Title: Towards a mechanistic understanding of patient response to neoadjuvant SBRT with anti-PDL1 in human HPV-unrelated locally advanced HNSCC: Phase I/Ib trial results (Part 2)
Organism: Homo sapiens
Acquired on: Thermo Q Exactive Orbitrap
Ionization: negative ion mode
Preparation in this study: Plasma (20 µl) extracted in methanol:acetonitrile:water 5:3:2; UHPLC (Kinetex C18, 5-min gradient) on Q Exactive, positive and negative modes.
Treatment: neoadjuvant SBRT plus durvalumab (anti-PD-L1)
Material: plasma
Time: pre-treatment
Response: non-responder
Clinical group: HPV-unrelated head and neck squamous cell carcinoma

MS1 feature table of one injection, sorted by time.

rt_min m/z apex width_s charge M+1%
1.24 87.027 6.6e3 10 - -
1.24 108.027 6.3e3 4 - -
1.25 309.823 1.3e4 51 - -
1.25 240.910 1.1e4 38 - -
1.25 259.013 7.3e3 14 - -
1.25 130.050 6.6e3 2 - -
1.26 189.966 7.4e3 10 - -
1.26 154.025 6.6e3 8 - -
1.28 76.002 8.6e3 36 - -
1.28 133.014 6.7e3 11 - -
1.28 226.830 2.7e4 37 - -
1.28 131.035 1.6e4 6 - -
1.28 192.928 1.4e4 7 - -
1.28 191.946 7.2e3 5 - -
1.28 180.040 6.0e3 6 - -
1.29 165.041 1.9e4 26 - -
1.29 82.016 9.0e3 17 - -
1.29 141.066 6.5e3 12 - -
1.30 118.925 3.1e4 35 - -
1.30 232.059 2.5e4 16 - -
1.30 255.087 1.6e4 16 - -
1.30 166.899 9.5e3 37 - -
1.30 259.050 8.2e3 5 - -
1.30 171.955 7.7e3 4 - -
1.30 176.046 7.7e3 11 - -
1.30 201.076 7.4e3 16 - -
1.30 232.921 6.1e3 6 - -
1.30 232.997 6.0e3 6 - -
1.30 116.078 5.7e3 4 - -
1.31 174.889 3.5e4 44 - -
1.31 261.051 1.8e4 7 - -
1.31 225.074 1.4e4 15 - -
1.31 144.044 7.1e3 10 - -
1.31 271.080 1.1e5 10 1 10
1.31 145.049 5.5e4 13 - -
1.31 167.031 3.2e4 10 - -
1.31 294.030 1.5e4 17 - -
1.31 118.898 1.2e4 26 - -
1.31 170.056 1.1e4 22 - -
1.31 285.095 9.8e3 7 - -
1.31 172.885 7.7e3 3 - -
1.31 347.066 7.6e3 4 - -
1.31 377.005 7.1e3 7 - -
1.31 266.835 6.9e3 6 - -
1.31 178.932 6.6e3 3 - -
1.31 264.836 6.4e3 9 - -
1.31 125.054 6.2e3 4 - -
1.31 153.066 5.7e3 5 - -
1.32 287.045 2.5e4 7 - -
1.32 325.818 6.1e3 7 - -
1.33 165.074 5.3e4 15 - -
1.34 83.049 1.6e5 10 1 5
1.34 72.992 6.8e4 55 - -
1.34 109.003 2.4e4 53 - -
1.34 333.050 2.2e4 16 - -
1.34 180.066 1.3e4 18 - -
1.34 139.014 1.0e4 39 - -
1.34 130.013 8.1e3 14 - -
1.34 187.062 7.7e3 6 - -
1.34 108.044 7.4e3 18 - -
1.34 217.072 6.9e3 5 - -
1.34 108.027 6.8e3 5 - -
1.34 239.069 5.6e3 5 - -
1.34 86.006 4.9e3 4 - -
1.35 73.015 1.7e4 39 - -
1.35 81.033 1.6e4 7 - -
1.35 134.060 6.1e3 5 - -
1.37 178.050 8.1e4 9 - -
1.37 147.044 2.7e4 13 - -
1.37 216.853 1.0e4 39 - -
1.37 154.946 8.3e3 33 - -
1.37 199.133 6.3e3 11 - -
1.37 109.998 5.6e3 6 - -
1.38 93.027 1.0e4 44 - -
1.38 124.954 4.9e3 3 - -
1.39 96.027 6.2e3 11 - -
1.39 88.039 6.2e3 9 - -
1.39 207.077 6.1e3 4 - -
1.39 222.884 5.7e3 9 - -
1.39 190.050 5.4e3 8 - -
1.39 135.893 5.5e4 38 - -
1.39 201.112 3.0e4 12 - -
1.39 118.925 2.9e4 10 - -
1.39 243.909 1.1e4 39 - -
1.39 308.956 7.2e3 8 - -
1.39 165.836 5.5e3 4 - -
1.39 241.217 5.3e3 6 - -
1.40 200.880 1.1e4 39 - -
1.40 131.035 1.0e4 6 - -
1.40 125.059 5.9e3 4 - -
1.40 173.117 5.7e3 9 - -
1.40 310.931 5.1e3 2 - -
1.41 347.003 1.2e4 47 - -
1.42 124.998 6.8e3 19 - -
1.42 154.025 6.2e3 18 - -
1.42 176.045 4.3e3 2 - -
1.44 91.029 1.7e5 4 - -
1.44 204.981 2.4e4 7 - -
1.44 181.991 9.7e3 6 - -
1.44 205.072 6.2e3 4 - -
1.44 138.889 5.6e3 6 - -
1.44 142.995 4.9e3 3 - -
1.45 136.890 1.6e5 39 - -
1.45 88.987 4.0e4 38 - -
1.45 132.899 2.5e4 37 - -
1.45 131.035 1.0e4 6 - -
1.46 125.023 7.0e3 23 - -
1.46 268.868 5.6e3 4 - -
1.46 195.065 4.6e3 3 - -
1.47 117.029 1.4e4 17 - -
1.47 146.045 8.3e3 31 - -
1.47 112.050 6.1e3 7 - -
1.47 216.966 4.3e3 2 - -
1.48 141.066 7.6e3 13 - -
1.48 96.976 7.3e3 14 - -
1.48 89.034 6.5e3 10 - -
1.48 172.976 6.2e3 4 - -
1.48 95.979 1.0e4 38 - -
1.48 138.018 9.7e3 18 - -
1.48 190.967 6.1e3 7 - -
1.49 172.885 6.7e3 10 - -
1.51 195.810 3.8e4 17 - -
1.51 137.891 2.1e4 34 - -
1.51 150.888 1.9e4 21 - -
1.51 178.932 9.7e3 10 - -
1.51 186.953 7.3e3 7 - -
1.51 144.044 6.5e3 7 - -
1.51 89.924 6.1e3 4 - -
1.51 177.077 5.9e3 11 - -
1.51 112.026 5.7e3 7 - -
1.51 199.097 5.7e3 4 - -
1.51 125.059 4.6e3 3 - -
1.52 206.861 4.7e4 42 - -
1.52 162.967 2.8e4 9 - -
1.52 93.033 7.2e3 5 - -
1.53 91.029 1.7e5 6 - -
1.53 140.985 5.2e4 43 - -
1.53 224.938 3.0e4 38 - -
1.53 147.963 1.4e4 40 - -
1.53 85.998 1.3e4 24 - -
1.53 142.025 9.1e3 40 - -
1.53 105.959 6.3e3 11 - -
1.53 142.965 5.4e3 3 - -
1.53 180.040 5.4e3 4 - -
1.53 231.123 4.7e3 5 - -
1.53 151.039 3.8e4 8 - -
1.53 207.105 7.1e3 17 - -
1.53 232.997 6.3e3 10 - -
1.53 235.962 5.3e3 8 - -
1.53 212.932 5.1e3 9 - -
1.54 131.035 1.2e4 5 - -
1.55 294.812 1.6e4 44 - -
1.55 158.126 1.3e4 53 - -
1.55 210.958 6.3e3 14 - -
1.55 115.001 5.9e3 10 - -
1.55 66.016 5.8e3 6 - -
1.55 116.042 5.2e3 7 - -
1.56 197.807 4.6e4 16 - -
1.56 130.058 5.5e3 7 - -
1.56 86.006 4.6e3 5 - -
1.57 147.019 4.6e3 6 - -
1.58 255.822 1.3e4 37 - -
1.58 148.918 1.1e4 39 - -
1.58 163.839 9.1e3 21 - -
1.58 346.993 8.8e3 38 - -
1.58 120.953 7.7e3 24 - -
1.58 167.045 6.4e3 6 - -
1.58 140.070 6.4e3 15 - -
1.58 165.041 6.2e3 13 - -
1.58 148.964 6.2e3 7 - -
1.58 188.985 1.4e5 6 1 6
1.58 199.804 2.3e4 10 - -
1.58 257.819 1.4e4 35 - -
1.58 161.979 5.4e3 4 - -
1.59 153.029 1.2e4 40 - -
1.60 124.998 5.6e3 5 - -
1.61 91.029 1.8e5 4 - -
1.61 88.003 5.5e4 43 - -
1.61 117.054 5.0e4 21 - -
1.61 103.002 3.4e4 21 - -
1.61 141.029 2.7e4 42 - -
1.61 221.946 7.6e3 11 - -
1.61 165.836 7.1e3 7 - -
1.61 119.060 6.6e3 18 - -
1.61 153.066 6.5e3 13 - -
1.62 131.035 1.1e4 3 - -
1.62 156.920 7.0e3 20 - -
1.62 116.070 6.7e3 20 - -
1.62 134.071 6.1e3 5 - -
1.62 210.925 6.0e3 13 - -
1.63 171.955 6.9e3 19 - -
1.63 68.994 5.1e3 5 - -
1.63 162.967 2.9e4 11 - -
1.63 192.928 1.6e4 20 - -
1.63 132.029 1.5e4 25 - -
1.63 218.949 1.3e4 5 - -
1.63 256.236 1.1e4 41 - -
1.63 189.966 7.6e3 11 - -
1.63 266.834 6.9e3 19 - -
1.63 207.946 6.7e3 10 - -
